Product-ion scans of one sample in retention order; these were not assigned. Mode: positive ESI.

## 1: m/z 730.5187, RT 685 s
strong (>30%): 730.521
medium (5-30%): 618.402 728.498 237.076 506.283 687.416 685.430 674.467 306.118 152.081 195.064 719.599 294.217

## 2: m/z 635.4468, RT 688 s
strong (>30%): 635.446 633.434
medium (5-30%): 523.325 521.305 522.314 505.307
weak (<5%): 283.274 233.084 335.106 362.125 217.102 524.313 579.391 126.079 311.285 365.221 307.122

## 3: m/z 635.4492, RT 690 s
strong (>30%): 635.445 633.437
medium (5-30%): 523.319 521.313 524.321 522.314 411.206 190.112 329.239
weak (<5%): 409.179 633.357 311.295 129.057 506.320 375.171 255.011 149.036 146.119

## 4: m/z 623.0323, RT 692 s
strong (>30%): 540.005 623.034 558.014 477.989
medium (5-30%): 393.973 455.988 415.977 541.012 475.998 413.977 331.955 292.920 457.987 289.941 520.002 329.956 351.959 391.968
weak (<5%): 333.944 541.999 559.012 456.987 269.938 477.001 267.940 620.412 336.959 204.971 123.012 290.929 411.983 125.987 308.945 350.946 168.002 288.933

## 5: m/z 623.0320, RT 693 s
strong (>30%): 623.030 540.005 477.989 558.018
medium (5-30%): 475.991 455.982 393.972 351.959 413.974 541.006 331.951 415.969 414.970 478.991 287.944 476.996 621.421 289.946 353.951 457.982 371.968 559.022 395.972 354.936 208.965 269.938 336.959 245.938 267.947
weak (<5%): 170.972 291.934 292.920 309.945 139.072 496.008 250.925

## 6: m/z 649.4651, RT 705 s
strong (>30%): 649.462 213.077
medium (5-30%): 537.341 647.444 211.059 538.338 589.443 535.318 646.496 177.087 185.081 423.204 195.066 475.306 214.080 536.326 381.159 477.323
weak (<5%): 365.186 478.323 184.171 207.133 101.077 196.078 385.232 590.443

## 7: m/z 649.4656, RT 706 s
strong (>30%): 649.463 213.075
medium (5-30%): 647.445 537.333 589.443 305.168 423.201 139.076 477.315 535.325
weak (<5%): 538.346 337.235 214.080 590.436 195.063 211.062 478.318 346.219 425.220 121.067 409.202 177.083 167.066 365.190 536.326 177.055 499.270 426.206 165.058 179.064 253.138 481.252 170.091 186.050

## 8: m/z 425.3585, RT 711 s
strong (>30%): 425.359
medium (5-30%): 379.220 423.189
weak (<5%): 254.112 174.996 293.139 315.105 151.007 364.219 234.111 163.054 319.089 335.172

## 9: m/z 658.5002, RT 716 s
strong (>30%): 658.497 656.479
medium (5-30%): 546.373 544.365 434.243 432.237 547.371 545.365 320.108
weak (<5%): 548.386 388.247 115.048 211.095 204.089 210.052 265.145

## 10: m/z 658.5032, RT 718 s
strong (>30%): 658.499
medium (5-30%): 546.379 656.491 547.378 544.361 434.251 225.080 337.232 545.364
weak (<5%): 433.242 432.235 529.383 620.592

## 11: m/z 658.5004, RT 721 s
strong (>30%): 658.499 546.380
medium (5-30%): 656.484 547.377 434.247 435.252
weak (<5%): 225.076 416.241 207.134 313.032 230.063 255.081 548.387 328.060 437.219

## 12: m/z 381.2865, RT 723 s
strong (>30%): 381.284 336.226 291.170 234.111 236.129
medium (5-30%): 225.160 337.232 180.103 279.172 206.122 126.093 235.116 263.135 195.078 292.175 339.199 178.125 178.088 379.232 164.114 261.159 293.097 182.116 264.178 175.035 120.088 293.184 108.081 150.124 363.043 281.170
weak (<5%): 280.180

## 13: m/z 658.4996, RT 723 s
strong (>30%): 658.500
medium (5-30%): 546.375 434.258 547.379
weak (<5%): 548.387 656.478 432.240 545.357 165.094 316.065

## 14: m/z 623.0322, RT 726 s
strong (>30%): 623.028 540.008 558.013
medium (5-30%): 415.977 455.984 477.986 413.975 176.065 541.021 416.966 245.935 331.953 111.084 475.995 291.942 247.938 204.971 274.933 465.221 353.948 367.239 210.001 333.939 309.949 559.043 395.983 453.367 621.411 478.992 268.938 397.303 373.960 620.315

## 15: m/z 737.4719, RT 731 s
strong (>30%): 737.471
medium (5-30%): 379.129
weak (<5%): 210.130 735.516 199.068 614.066 251.134 376.230 385.225 735.429 249.069 546.423

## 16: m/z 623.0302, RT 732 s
strong (>30%): 623.030 540.008
medium (5-30%): 477.990 558.016 289.939 415.969 475.998 351.957 455.987 414.976 413.970 212.911 311.950 411.979 333.951 478.990 395.970 344.209 194.971 551.337 620.545 285.957 313.133 331.956 165.115 422.218 375.065

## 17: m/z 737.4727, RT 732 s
strong (>30%): 737.476
weak (<5%): 197.023 176.067 293.140 311.136 144.025 332.074 123.044 691.483 178.169 269.130 271.131

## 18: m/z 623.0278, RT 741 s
strong (>30%): 540.005 623.026 477.985 558.015 351.958 393.976
medium (5-30%): 475.997 289.948 333.945 287.952 268.991 435.983 621.414 413.978 493.998 559.004 176.066 498.955 209.077 373.970 478.989 107.087 487.258 582.998 274.931 117.063 283.025 415.969 265.949 395.973 131.012 145.997 218.007 248.971 311.942 537.849

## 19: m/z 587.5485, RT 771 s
strong (>30%): 587.547
weak (<5%): 282.272 174.012 378.121 181.073 133.986 157.090 504.213 337.210

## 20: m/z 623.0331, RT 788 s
strong (>30%): 623.033 540.005 477.988 558.016
medium (5-30%): 393.971 475.991 455.986 413.975 415.976 331.952 541.008 351.958 457.986 289.943
weak (<5%): 456.987 269.938 373.961 353.957 329.958 391.975 291.942

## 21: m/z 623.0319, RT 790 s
strong (>30%): 623.032 540.006 477.990
medium (5-30%): 558.016 393.971 455.985 475.994 413.976 331.952 541.010 415.971 351.958 289.942 457.987 395.968 287.947
weak (<5%): 559.019 373.966 329.959 125.990 204.973 478.980 353.953 290.928 291.940

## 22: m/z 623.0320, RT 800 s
strong (>30%): 540.005 623.032 477.988 558.016
medium (5-30%): 393.970 475.994 455.987 413.976 415.971 331.955 541.008 351.959 289.942 457.985 373.966 329.957
weak (<5%): 353.957 291.938 290.928 395.965 287.946 559.021 125.992 311.949 269.939 478.989

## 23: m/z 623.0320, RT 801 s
strong (>30%): 540.006 623.032 477.990 558.017
medium (5-30%): 393.970 475.994 455.987 413.977 415.975 331.954 541.010 351.960 289.943 457.984 291.940 373.966
weak (<5%): 287.947 290.930 395.968 559.021 353.955 329.958 371.970 333.950 478.985 125.991 269.936

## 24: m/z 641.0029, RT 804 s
strong (>30%): 602.022 622.026
medium (5-30%): 482.209 523.182 258.124 232.932 550.827 519.701 544.238 613.123 474.832 556.863 630.514 214.915 468.274 217.121

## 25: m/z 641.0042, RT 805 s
strong (>30%): 602.023 622.034
medium (5-30%): 110.027 358.072 324.899 458.705 240.951 116.036 250.936 303.100 244.927 580.874 470.194 528.849 590.771 214.112 554.369 528.716 553.237 250.957 407.079 582.028 416.071 562.016 244.105

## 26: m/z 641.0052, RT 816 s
strong (>30%): 602.023
medium (5-30%): 641.006 622.021 540.008 230.113 582.012 562.011 171.082 598.255 198.123 240.914 413.991 504.958 373.958 217.118 217.141 312.913 603.032

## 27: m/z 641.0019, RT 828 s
strong (>30%): 602.024 622.027
medium (5-30%): 169.102 538.019 154.052 197.132

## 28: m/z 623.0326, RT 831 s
strong (>30%): 623.032 540.006 477.989 558.016
medium (5-30%): 393.970 475.993 455.987 413.976 331.953 415.972 541.008 351.960 289.944 457.983 559.016
weak (<5%): 353.955 291.938 373.965 478.988 287.947 333.947 290.924 395.966 329.957 269.937 391.975

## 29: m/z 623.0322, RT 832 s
strong (>30%): 540.007 623.033 477.990 558.016
medium (5-30%): 393.971 475.994 455.988 413.978 415.973 541.010 331.954 351.961 289.943 457.983 478.990
weak (<5%): 373.965 291.939 353.957 395.968 333.952 287.949 269.937 559.022 290.928 311.948

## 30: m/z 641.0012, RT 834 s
strong (>30%): 602.020 603.024
medium (5-30%): 641.005 582.024 622.032 637.973 250.097 517.862 567.815 510.804

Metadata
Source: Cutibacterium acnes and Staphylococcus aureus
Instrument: maXis
Preparation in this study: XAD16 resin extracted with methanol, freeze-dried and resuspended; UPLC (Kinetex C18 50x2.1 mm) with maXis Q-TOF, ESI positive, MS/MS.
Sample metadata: material: culture XAD16 extract; treatment: coculture; medium: BHI with XAD16; extract: methanol-water (4:1); method: C18 reversed phase, maXis Q-TOF, ESI positive; setting: anaerobic; strain: KPA171202 and JE2
Study: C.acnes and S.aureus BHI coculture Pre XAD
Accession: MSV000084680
